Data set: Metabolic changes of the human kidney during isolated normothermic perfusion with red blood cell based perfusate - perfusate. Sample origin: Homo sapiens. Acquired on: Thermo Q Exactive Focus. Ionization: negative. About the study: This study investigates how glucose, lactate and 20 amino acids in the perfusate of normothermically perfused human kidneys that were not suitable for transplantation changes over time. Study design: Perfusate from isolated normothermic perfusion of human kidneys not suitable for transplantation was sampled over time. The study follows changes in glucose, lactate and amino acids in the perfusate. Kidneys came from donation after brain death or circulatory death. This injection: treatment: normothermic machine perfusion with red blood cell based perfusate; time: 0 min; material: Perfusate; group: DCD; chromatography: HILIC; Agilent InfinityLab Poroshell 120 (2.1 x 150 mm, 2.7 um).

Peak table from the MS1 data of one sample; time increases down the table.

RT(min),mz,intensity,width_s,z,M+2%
12.72,206.950,4.6e4,13,-,-
12.72,510.873,4.3e4,2,-,-
12.72,113.993,3.2e4,6,-,-
12.73,116.035,4.8e4,4,-,-
12.73,384.931,3.4e4,3,-,-
12.73,174.899,7.2e4,4,-,-
12.73,222.934,5.3e4,6,-,-
12.74,305.875,8.8e4,6,-,-
12.74,76.979,6.7e4,2,-,-
12.74,241.217,6.3e4,11,-,-
12.74,460.903,3.0e4,3,-,-
12.74,248.960,1.0e5,11,-,-
12.74,272.922,7.1e4,7,-,-
12.74,271.946,4.1e4,5,-,-
12.75,164.978,1.6e5,26,-,-
12.75,82.003,1.5e5,5,-,-
12.75,386.885,9.8e4,16,-,-
12.75,168.050,7.6e4,10,-,-
12.75,294.904,6.3e4,18,-,-
12.75,119.001,5.8e4,4,-,-
12.75,138.999,5.5e4,3,-,-
12.75,314.908,2.2e5,34,-,-
12.75,248.057,8.3e4,30,-,-
12.75,144.111,7.9e4,97,-,-
12.75,254.897,4.5e4,16,-,-
12.75,624.835,4.0e4,2,-,-
12.76,132.868,8.5e4,42,-,-
12.76,193.911,7.1e4,30,-,-
12.76,224.165,3.0e4,4,-,-
12.77,274.916,1.8e5,47,-,-
12.78,196.866,6.5e4,2,-,-
12.78,169.011,6.3e4,2,-,-
12.78,204.913,4.6e4,17,-,-
12.78,354.924,4.6e4,8,-,-
12.78,76.979,4.5e4,3,-,-
12.78,115.007,2.7e5,13,-,-
12.78,506.006,1.5e5,32,-,-
12.78,174.907,5.8e4,14,-,-
12.78,311.086,5.3e4,17,-,-
12.78,293.926,4.8e4,11,-,-
12.79,280.921,2.7e5,32,-,-
12.79,188.939,2.3e5,26,-,-
12.79,111.947,3.9e4,3,-,-
12.79,134.865,6.2e4,9,-,-
12.79,74.033,4.1e4,9,-,-
12.79,703.949,3.8e4,7,-,-
12.80,217.003,9.3e4,76,-,-
12.80,274.887,5.6e4,13,-,-
12.80,386.911,3.7e4,2,-,-
12.80,175.017,2.5e5,11,-,-
12.80,474.046,5.8e4,7,-,-
12.80,174.899,5.6e4,4,-,-
12.80,464.040,2.9e4,2,-,-
12.81,228.932,2.4e5,19,-,-
12.81,718.795,4.4e4,3,-,-
12.81,119.000,5.3e4,16,-,-
12.81,125.900,4.7e4,12,-,-
12.81,288.082,4.5e4,15,-,-
12.81,185.155,3.8e4,2,-,-
12.82,122.967,3.1e4,16,-,-
12.82,151.040,4.0e4,10,-,-
12.83,178.980,3.9e4,3,-,-
12.83,142.245,3.0e4,5,-,-
12.83,80.975,1.3e5,2,-,-
12.83,485.026,6.7e4,27,-,-
12.83,162.978,4.4e4,4,-,-
12.84,175.020,1.9e5,3,-,-
12.84,392.042,6.8e4,19,-,-
12.84,197.014,6.1e4,3,-,-
12.84,605.956,3.1e4,2,-,-
12.85,118.999,4.8e4,11,-,-
12.85,76.979,4.4e4,2,-,-
12.85,306.875,4.2e4,14,-,-
12.85,131.035,3.7e4,6,-,-
12.86,308.060,1.3e5,34,-,-
12.86,201.412,5.6e4,5,-,-
12.86,169.011,4.1e4,4,-,-
12.86,466.014,1.3e5,25,-,-
12.86,221.067,3.6e4,10,-,-
12.86,213.186,3.0e4,5,-,-
12.87,149.109,3.6e4,2,-,-
12.87,145.077,2.9e4,3,-,-
12.88,254.371,4.3e4,41,-,-
12.88,256.906,4.1e4,12,-,-
12.88,243.135,3.5e4,9,-,-
12.88,138.936,3.5e4,14,-,-
12.88,681.967,3.0e4,7,-,-
12.88,201.025,5.6e4,17,-,-
12.88,147.049,5.2e4,8,-,-
12.88,178.963,4.9e4,8,-,-
12.88,116.035,4.6e4,4,-,-
12.88,293.176,4.2e4,6,-,-
12.88,234.894,3.8e4,11,-,-
12.88,304.078,3.6e4,4,-,-
12.88,141.904,3.1e4,3,-,-
12.88,96.986,3.1e4,2,-,-
12.89,370.061,1.8e5,29,-,-
12.89,166.957,4.1e4,16,-,-
12.89,605.955,3.5e4,5,-,-
12.90,201.123,4.1e4,4,-,-
12.90,185.155,3.3e4,4,-,-
12.90,318.876,2.9e4,4,-,-
12.90,229.119,9.8e4,11,-,-
12.90,176.064,7.2e4,12,-,-
12.90,76.979,5.5e4,4,-,-
12.90,418.870,3.7e4,3,-,-
12.91,161.045,2.6e5,15,-,-
12.91,287.082,1.8e5,16,-,-
12.91,186.077,8.5e4,14,-,-
12.91,308.900,4.5e4,4,-,-
12.91,125.900,4.5e4,7,-,-
12.91,307.876,3.7e4,4,-,-
12.91,173.958,3.5e4,3,-,-
12.91,140.970,2.0e5,2,-,-
12.91,162.041,1.0e5,6,-,-
12.91,178.980,4.2e4,3,-,-
12.92,195.051,7.7e4,9,-,-
12.92,162.982,7.5e4,10,-,-
12.92,161.108,3.4e4,10,-,-
12.92,151.061,3.2e4,5,-,-
12.92,157.050,1.4e5,31,-,-
12.92,132.030,5.4e4,6,-,-
12.92,343.820,3.4e4,4,-,-
12.93,247.990,1.7e5,4,-,-
12.93,156.895,3.9e4,7,-,-
12.93,249.987,3.5e4,4,-,-
12.93,189.077,7.6e4,14,-,-
12.93,76.970,6.2e4,4,-,-
12.93,235.954,5.6e4,4,-,-
12.94,163.024,1.3e5,9,-,-
12.94,196.865,5.5e4,6,-,-
12.94,143.035,3.7e4,8,-,-
12.94,76.979,4.7e4,7,-,-
12.95,141.060,1.5e5,3,-,-
12.95,214.911,4.6e4,34,-,-
12.95,140.980,3.5e4,9,-,-
12.95,148.973,3.0e4,2,-,-
12.96,123.021,9.4e4,12,-,-
12.96,172.901,9.1e4,64,-,-
12.96,191.056,6.8e4,12,-,-
12.96,659.986,4.4e4,22,-,-
12.96,98.967,5.5e4,30,-,-
12.96,343.994,3.6e4,6,-,-
12.96,159.030,3.4e4,7,-,-
12.96,173.045,3.4e4,4,-,-
12.97,140.973,2.2e5,4,-,-
12.97,134.973,1.5e5,27,-,-
12.98,111.009,2.2e5,20,-,-
12.98,315.041,2.0e5,12,1,-
12.98,177.040,1.6e5,16,-,-
12.98,189.040,4.0e4,3,-,-
12.98,486.020,3.7e4,11,-,-
12.98,179.056,3.0e4,7,-,-
12.98,193.023,2.0e5,15,-,-
12.98,205.071,5.0e4,10,-,-
12.98,343.820,4.5e4,2,-,-
12.98,270.062,4.5e4,7,-,-
12.98,178.963,4.2e4,7,-,-
12.98,290.107,3.2e4,12,-,-
12.98,151.040,3.1e4,2,-,-
12.99,287.397,4.6e4,9,-,-
12.99,296.913,3.2e4,4,-,-
12.99,444.076,3.1e4,19,-,-
12.99,174.899,9.6e4,14,-,-
12.99,190.035,6.0e4,9,-,-
12.99,143.023,4.0e4,7,-,-
12.99,311.168,3.2e4,14,-,-
12.99,353.010,3.2e4,8,-,-
13.00,175.016,2.1e5,5,-,-
13.00,205.035,1.4e5,13,-,-
13.00,149.009,6.1e4,12,-,-
13.00,164.011,3.8e4,12,-,-
13.01,681.969,3.3e4,7,-,-
13.01,158.127,3.0e4,12,-,-
13.01,140.987,7.2e4,22,-,-
13.01,149.109,3.2e4,7,-,-
13.01,141.052,3.1e4,8,-,-
13.01,768.790,3.0e4,11,-,-
13.02,158.970,5.9e4,46,-,-
13.02,175.006,5.8e4,12,-,-
13.02,122.033,4.2e4,20,-,-
13.02,190.949,3.8e4,15,-,-
13.03,80.975,2.4e5,33,-,-
13.03,141.062,1.4e5,10,-,-
13.03,746.809,3.4e4,4,-,-
13.03,209.030,3.3e4,5,-,-
13.03,103.004,7.1e4,104,-,-
13.04,187.098,4.2e4,3,-,-
13.04,189.139,3.5e4,3,-,-
13.04,94.990,8.2e4,250,-,-
13.04,174.012,7.1e4,349,-,-
13.04,234.894,3.5e4,2,-,-
13.04,244.961,3.5e4,22,-,-
13.04,76.979,3.5e4,4,-,-
13.05,156.893,4.5e4,16,-,-
13.05,111.947,3.2e4,30,-,-
13.05,235.923,3.0e4,4,-,-
13.05,153.992,3.0e4,25,-,-
13.06,202.035,4.4e4,23,-,-
13.06,111.020,4.3e4,33,-,-
